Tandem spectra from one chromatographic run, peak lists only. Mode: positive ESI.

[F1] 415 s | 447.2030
149.024:54 171.046:2 189.053:6 201.947:2 207.066:100 265.049:3 265.107:35 297.038:15 302.218:3 344.195:3 355.082:40 357.219:3 388.199:2 413.116:6 413.131:6 429.132:2

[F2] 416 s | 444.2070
100.112:29 107.091:26 143.109:30 147.058:36 147.078:33 157.096:26 161.077:31 166.124:29 172.083:90 188.960:32 201.098:46 208.051:38 212.175:39 249.120:40 249.137:27 253.183:29 277.103:30 295.222:26 297.165:26 313.212:33 336.338:86 341.128:26 344.990:31 353.226:54 357.208:31 363.167:39 363.210:46 370.052:39 373.289:31 386.021:27 389.223:30 394.979:64 398.675:30 405.164:100 409.139:43 427.243:30

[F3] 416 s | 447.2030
104.074:3 111.083:3 127.119:3 139.082:2 149.022:47 149.031:26 182.105:3 189.050:3 189.058:9 200.156:3 207.064:100 221.123:3 224.151:2 236.162:2 238.169:2 256.111:3 265.108:47 274.116:3 276.134:2 283.120:3 297.044:34 304.817:3 307.172:3 325.038:2 352.074:4 355.079:35 355.096:11 385.244:2 387.217:2 392.205:2 407.245:3 412.256:3 413.123:17 427.899:2 428.210:2 447.205:6

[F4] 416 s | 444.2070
55.059:55 114.096:100 141.111:40 163.106:51 168.112:45 180.187:67 181.056:62 203.132:51 204.066:75 205.127:80 225.169:44 238.026:55 249.128:49 253.183:60 255.044:44 270.151:44 279.200:67 283.998:73 285.190:51 290.078:42 304.231:85 311.087:47 319.207:45 325.171:47 344.224:87 347.211:45 355.281:44 363.229:42 372.058:44 373.755:45 384.138:55 394.222:65 404.159:67 409.202:44 409.256:42 435.226:62

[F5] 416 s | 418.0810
100.084:14 107.092:18 114.096:13 117.069:21 121.029:40 131.089:35 133.105:12 149.028:43 157.010:12 168.037:16 179.050:12 196.141:17 197.061:22 201.099:13 203.140:12 207.074:12 232.083:20 237.088:23 237.099:100 248.163:18 273.189:16 273.219:12 281.080:70 284.216:17 304.119:11 319.221:19 331.168:12 344.118:12 363.190:11 377.114:24 378.049:16 378.210:30 401.316:11 401.328:19 402.275:22 410.202:24

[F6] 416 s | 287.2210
65.037:49 79.043:41 106.069:65 106.084:84 119.083:72 119.088:84 121.032:47 135.114:45 137.099:57 149.022:45 149.028:49 154.039:43 158.033:49 158.978:41 160.081:49 160.996:41 169.080:43 171.084:100 172.103:41 187.144:53 189.050:41 200.139:73 201.152:67 201.887:67 205.986:67 206.046:65 206.194:88 216.184:59 220.093:43 225.867:53 234.987:57 246.180:94 247.182:90 258.212:51 270.219:51 270.234:43

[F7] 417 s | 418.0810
81.072:21 93.073:25 100.115:16 114.090:15 115.058:47 117.078:45 119.055:16 121.037:39 129.070:17 147.127:20 157.107:19 162.091:15 177.069:45 179.069:18 194.117:17 195.086:19 201.163:32 203.183:21 237.093:100 238.105:18 242.066:18 254.136:31 257.095:16 265.111:28 273.189:48 281.082:98 329.128:18 337.217:20 341.184:16 345.173:27 355.208:19 372.342:20 375.228:27 378.244:31 382.250:19 400.269:26

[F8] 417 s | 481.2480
109.031:15 140.073:10 149.020:8 171.069:12 194.154:9 196.178:17 205.128:9 217.027:9 223.142:8 232.990:9 239.162:14 242.965:10 243.176:9 248.081:9 265.116:15 265.142:8 281.087:10 302.256:11 332.082:10 335.223:12 339.191:12 346.108:8 351.264:14 352.193:16 357.191:9 380.107:8 399.218:13 400.080:8 411.224:27 430.119:8 434.276:10 441.334:12 445.211:15 464.160:9 464.181:11 481.243:100

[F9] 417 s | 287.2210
59.046:14 70.068:24 84.086:17 97.100:14 110.983:36 112.112:14 117.070:14 135.113:17 143.082:17 158.056:17 158.969:14 160.994:17 161.096:17 168.001:49 172.127:34 186.106:21 188.123:20 202.155:15 202.175:19 204.987:47 205.094:18 206.119:32 207.165:33 212.078:17 212.858:17 217.106:19 217.170:22 219.923:17 228.966:17 229.191:55 246.775:15 247.180:100 257.220:19 259.123:17 259.177:22 270.220:22

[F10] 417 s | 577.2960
72.080:54 89.062:45 114.094:64 188.100:62 211.140:61 232.133:45 243.105:34 259.130:51 276.793:35 284.123:74 310.190:39 325.224:55 328.855:36 339.055:36 355.208:34 364.082:38 370.276:32 393.136:36 403.248:41 422.781:32 433.028:68 437.230:34 456.288:31 494.979:34 509.318:32 532.243:36 548.283:34 549.217:34 557.226:100 559.893:84 560.772:38 568.307:32 568.327:39

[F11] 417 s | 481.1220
89.063:25 101.062:22 127.081:47 160.081:28 173.009:21 179.154:45 187.026:21 207.148:26 248.102:29 250.117:21 269.823:32 271.139:26 275.155:22 277.136:20 291.192:23 311.204:21 344.291:21 353.006:38 367.210:23 375.243:25 377.140:23 391.220:22 392.204:22 394.220:20 399.068:19 399.784:22 400.253:45 420.207:23 421.234:21 423.174:19 445.291:27 447.254:30 461.280:36 462.243:26 463.137:100 464.276:21

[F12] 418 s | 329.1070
84.081:100 84.087:32 95.022:7 105.033:5 110.061:6 114.096:5 129.102:5 130.079:9 130.089:27 131.087:6 139.080:5 142.161:6 145.103:13 147.120:19 148.112:10 154.996:5 164.124:7 185.073:9 189.029:5 194.202:5 201.893:12 204.839:9 214.087:8 219.091:5 230.050:5 233.154:5 236.094:5 246.161:10 248.173:6 257.160:7 265.144:8 266.253:6 284.259:5 293.200:5 312.273:18 315.105:8

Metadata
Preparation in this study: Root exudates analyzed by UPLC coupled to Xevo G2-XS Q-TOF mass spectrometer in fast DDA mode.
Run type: pooled QC
Study: CoverCrop RootExudates LCMS/MS DDA
